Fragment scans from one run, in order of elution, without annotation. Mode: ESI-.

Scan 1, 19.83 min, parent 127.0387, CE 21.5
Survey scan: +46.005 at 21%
'83.049': 100
'127.038': 33

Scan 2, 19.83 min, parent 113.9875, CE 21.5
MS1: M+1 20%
'59.049': 5
'68.994': 100
'69.998': 87
'97.930': 11
'113.988': 16

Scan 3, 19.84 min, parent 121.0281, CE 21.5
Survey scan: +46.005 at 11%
'94.028': 4
'121.028': 100

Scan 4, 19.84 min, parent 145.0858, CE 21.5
'83.049': 6
'99.080': 4
'99.924': 6
'100.932': 47
'101.059': 7
'101.932': 5
'115.919': 100
'116.919': 12
'116.927': 5
'145.086': 5

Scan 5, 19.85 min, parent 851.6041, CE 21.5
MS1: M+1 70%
'218.785': 86
'347.170': 88
'526.961': 97
'705.325': 92
'814.609': 100

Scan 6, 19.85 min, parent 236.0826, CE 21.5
'91.930': 27
'103.919': 30
'135.992': 10
'146.937': 12
'174.008': 34
'176.024': 84
'178.040': 100
'203.940': 31
'204.940': 42
'236.085': 19

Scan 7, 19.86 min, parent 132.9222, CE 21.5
'70.915': 2
'100.932': 6
'115.919': 100
'116.919': 5
'132.922': 18

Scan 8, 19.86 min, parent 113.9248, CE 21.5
'57.033': 4
'59.049': 3
'68.994': 100
'69.998': 86
'97.930': 11
'113.925': 88

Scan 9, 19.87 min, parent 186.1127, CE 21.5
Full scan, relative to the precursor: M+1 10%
'68.916': 1
'89.878': 2
'97.064': 1
'111.120': 1
'125.096': 52
'127.888': 2
'139.889': 4
'141.904': 4
'142.094': 3
'142.122': 2
'142.897': 14
'143.107': 2
'158.892': 18
'186.113': 100

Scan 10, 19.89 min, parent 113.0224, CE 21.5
'68.994': 100

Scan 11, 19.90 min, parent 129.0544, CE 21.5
'67.953': 19
'84.983': 20
'85.028': 100
'99.924': 44
'101.023': 33
'129.054': 35

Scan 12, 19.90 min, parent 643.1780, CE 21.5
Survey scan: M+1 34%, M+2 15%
'100.932': 18
'115.919': 44
'158.974': 100
'180.042': 5
'257.280': 6
'282.126': 5
'538.482': 5

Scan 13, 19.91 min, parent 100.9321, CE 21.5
'66.984': 1
'81.097': 1
'100.932': 100

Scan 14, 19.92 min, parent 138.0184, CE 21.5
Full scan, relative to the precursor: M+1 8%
'66.016': 2
'94.029': 3
'108.020': 13
'111.007': 3
'138.018': 100

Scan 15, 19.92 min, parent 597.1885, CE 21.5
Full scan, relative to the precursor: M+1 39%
'100.932': 19
'112.984': 12
'115.919': 42
'158.974': 100
'213.753': 3

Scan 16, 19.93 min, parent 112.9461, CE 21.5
'68.994': 100

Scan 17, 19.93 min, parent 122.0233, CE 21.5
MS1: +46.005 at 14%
'70.959': 5
'71.022': 18
'71.026': 10
'94.028': 37
'122.023': 100

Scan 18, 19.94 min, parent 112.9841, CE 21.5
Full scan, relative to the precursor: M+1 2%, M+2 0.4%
'68.994': 100
'112.984': 10

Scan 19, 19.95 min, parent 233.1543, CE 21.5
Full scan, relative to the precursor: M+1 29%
'83.049': 2
'97.064': 1
'102.142': 1
'157.884': 1
'159.065': 2
'188.942': 2
'200.939': 2
'201.940': 2
'211.992': 1
'233.154': 100

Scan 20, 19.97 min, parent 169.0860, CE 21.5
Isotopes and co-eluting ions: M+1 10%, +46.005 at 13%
'71.049': 5
'83.048': 3
'97.064': 6
'123.080': 4
'125.059': 9
'125.096': 100
'134.864': 3
'169.086': 40

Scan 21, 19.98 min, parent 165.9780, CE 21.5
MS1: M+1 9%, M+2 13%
'72.071': 2
'113.940': 2
'165.978': 100

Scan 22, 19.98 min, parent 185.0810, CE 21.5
'64.083': 5
'97.914': 5
'103.854': 4
'113.059': 5
'123.080': 8
'123.930': 4
'125.096': 17
'127.888': 8
'139.888': 6
'140.899': 76
'141.091': 72
'141.904': 5
'156.894': 100
'160.898': 4
'185.081': 58

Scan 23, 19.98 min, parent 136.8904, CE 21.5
'53.921': 3
'67.016': 3
'93.033': 26
'93.044': 4
'108.020': 4
'136.890': 100

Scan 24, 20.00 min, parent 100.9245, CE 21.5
'59.987': 2
'69.061': 33
'75.072': 1
'100.925': 100

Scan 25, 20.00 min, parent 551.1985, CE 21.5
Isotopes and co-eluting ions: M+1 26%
'68.994': 10
'71.025': 9
'112.984': 100

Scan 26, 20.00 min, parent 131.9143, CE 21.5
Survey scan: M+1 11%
'99.924': 6
'100.932': 7
'115.919': 100

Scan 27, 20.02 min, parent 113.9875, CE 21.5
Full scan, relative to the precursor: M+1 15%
'59.049': 7
'68.994': 100
'69.998': 87
'70.028': 3
'97.930': 14
'113.987': 19

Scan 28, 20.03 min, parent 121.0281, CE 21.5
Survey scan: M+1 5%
'69.992': 5
'69.996': 19
'94.028': 4
'103.850': 2
'121.028': 100

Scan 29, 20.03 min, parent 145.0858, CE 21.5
'83.049': 7
'99.080': 4
'99.924': 6
'100.932': 49
'101.059': 7
'101.932': 7
'115.919': 100
'116.919': 12
'116.927': 5
'145.086': 5

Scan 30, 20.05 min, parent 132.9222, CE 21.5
'70.918': 3
'100.932': 6
'115.919': 100
'116.920': 5
'132.922': 19

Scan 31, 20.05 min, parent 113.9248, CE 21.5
'57.033': 2
'59.049': 5
'68.994': 100
'69.998': 94
'97.930': 9
'113.925': 89

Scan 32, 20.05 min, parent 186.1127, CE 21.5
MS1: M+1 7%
'114.972': 2
'125.096': 64
'127.888': 3
'135.859': 2
'139.888': 3
'141.904': 4
'142.094': 2
'142.897': 13
'143.070': 2
'158.892': 22
'169.086': 3
'186.112': 100

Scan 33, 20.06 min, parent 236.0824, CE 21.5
'69.934': 14
'69.939': 92
'91.930': 20
'103.919': 37
'140.007': 9
'161.894': 9
'174.009': 28
'176.025': 77
'178.040': 100
'190.928': 11
'194.931': 10
'203.901': 13
'203.940': 29
'204.940': 38
'232.140': 9
'236.083': 18

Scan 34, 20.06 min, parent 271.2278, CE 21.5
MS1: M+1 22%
'112.984': 6
'271.228': 100

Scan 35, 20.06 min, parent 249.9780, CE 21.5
'70.082': 100
'76.882': 10
'79.105': 9
'83.010': 10
'103.919': 30
'112.984': 22
'204.980': 20
'249.978': 14

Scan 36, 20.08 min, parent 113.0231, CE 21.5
'68.994': 100

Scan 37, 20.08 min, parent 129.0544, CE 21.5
'84.983': 22
'85.028': 100
'99.924': 37
'101.023': 36
'129.054': 37

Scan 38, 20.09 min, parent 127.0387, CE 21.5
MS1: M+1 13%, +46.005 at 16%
'83.049': 100
'99.041': 37
'127.038': 67

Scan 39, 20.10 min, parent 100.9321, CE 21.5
'96.128': 1
'100.932': 100

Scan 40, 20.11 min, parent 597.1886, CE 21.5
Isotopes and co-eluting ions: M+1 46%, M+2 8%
'68.994': 2
'100.932': 18
'112.984': 11
'115.919': 43
'158.974': 100
'444.975': 2

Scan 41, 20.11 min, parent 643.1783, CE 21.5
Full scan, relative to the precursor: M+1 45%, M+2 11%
'72.889': 3
'100.932': 22
'115.919': 53
'133.168': 3
'134.156': 3
'158.974': 100
'166.065': 3
'194.987': 3
'478.215': 4
'566.016': 4

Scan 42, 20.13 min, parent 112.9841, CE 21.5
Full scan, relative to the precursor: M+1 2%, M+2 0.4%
'68.994': 100
'69.486': 3
'112.984': 10

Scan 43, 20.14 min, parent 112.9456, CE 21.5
'68.994': 100

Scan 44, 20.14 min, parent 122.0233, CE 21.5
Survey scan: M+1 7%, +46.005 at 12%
'59.923': 4
'94.028': 26
'122.023': 100

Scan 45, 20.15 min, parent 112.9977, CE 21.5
'68.994': 100

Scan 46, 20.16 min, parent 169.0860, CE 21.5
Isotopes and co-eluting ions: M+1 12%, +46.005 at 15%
'71.049': 9
'83.049': 4
'97.064': 7
'107.048': 3
'125.060': 8
'125.096': 100
'142.039': 3
'169.086': 44

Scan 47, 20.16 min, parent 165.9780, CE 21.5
'51.030': 2
'105.948': 2
'116.927': 3
'165.978': 100

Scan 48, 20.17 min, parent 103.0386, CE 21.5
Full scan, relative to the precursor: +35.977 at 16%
'57.033': 100
'59.049': 27
'80.081': 9
'100.924': 26
'103.039': 28

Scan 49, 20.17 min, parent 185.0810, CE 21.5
'97.065': 4
'123.080': 9
'125.096': 17
'127.888': 6
'138.889': 4
'139.888': 8
'140.899': 68
'141.055': 5
'141.091': 62
'141.904': 8
'156.894': 100
'160.890': 4
'182.788': 3
'185.081': 43

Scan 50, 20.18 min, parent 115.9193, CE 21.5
'70.443': 2
'99.924': 12
'115.919': 100

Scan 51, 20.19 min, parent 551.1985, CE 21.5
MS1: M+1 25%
'68.994': 13
'112.984': 100

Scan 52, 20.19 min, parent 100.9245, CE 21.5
'99.924': 34
'100.925': 40
'100.932': 100
'101.023': 1

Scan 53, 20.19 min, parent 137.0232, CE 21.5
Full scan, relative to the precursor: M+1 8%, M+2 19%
'71.094': 48
'93.033': 93
'93.044': 17
'108.020': 15
'137.023': 100

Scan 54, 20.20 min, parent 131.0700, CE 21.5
'85.064': 28
'87.044': 83
'99.924': 41
'113.023': 13
'113.925': 100
'131.070': 57

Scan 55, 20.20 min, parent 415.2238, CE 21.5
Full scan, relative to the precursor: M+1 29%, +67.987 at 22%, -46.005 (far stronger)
'70.433': 100
'79.575': 12
'96.179': 11
'97.267': 13
'125.627': 12

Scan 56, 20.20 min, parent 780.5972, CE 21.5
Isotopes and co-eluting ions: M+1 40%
'68.994': 10
'112.984': 100
'114.988': 2

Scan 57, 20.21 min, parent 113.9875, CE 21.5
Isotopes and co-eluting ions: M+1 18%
'59.049': 2
'68.994': 100
'69.998': 88
'97.930': 13
'113.988': 21

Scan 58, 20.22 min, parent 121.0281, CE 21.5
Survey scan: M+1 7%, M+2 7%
'64.001': 2
'70.015': 22
'70.885': 2
'79.105': 2
'94.028': 4
'110.915': 2
'121.028': 100

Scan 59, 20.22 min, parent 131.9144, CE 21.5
'99.924': 8
'100.932': 7
'115.919': 100

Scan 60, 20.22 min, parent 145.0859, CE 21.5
'69.994': 8
'69.998': 2
'83.049': 6
'99.080': 2
'99.924': 6
'100.932': 51
'101.059': 6
'101.932': 7
'115.919': 100
'116.919': 11
'116.927': 5
'145.086': 4

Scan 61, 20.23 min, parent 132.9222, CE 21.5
'70.918': 3
'100.932': 6
'115.919': 100
'116.919': 6
'132.922': 18

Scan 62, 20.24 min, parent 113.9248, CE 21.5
'59.049': 4
'68.994': 100
'69.998': 95
'97.929': 11
'113.925': 99

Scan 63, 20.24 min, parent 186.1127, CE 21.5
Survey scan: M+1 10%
'97.914': 2
'115.038': 2
'125.096': 70
'127.888': 7
'139.888': 4
'141.903': 4
'142.094': 3
'142.123': 3
'142.897': 21
'158.892': 26
'169.086': 3
'186.113': 100

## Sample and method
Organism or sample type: Solanum lycopersicum
Acquired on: Thermo Q Exactive Plus Orbitrap
Sample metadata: strain: Moneymaker; material: roots; treatment: hypoxia (48 h waterlogging); method: C30 reversed phase, negative mode; extract: isopropanol/chloroform/methanol lipid extraction; chromatography: Reversed phase; Thermo Accucore C30 (150 x 2.1mm,2.6um)
Title: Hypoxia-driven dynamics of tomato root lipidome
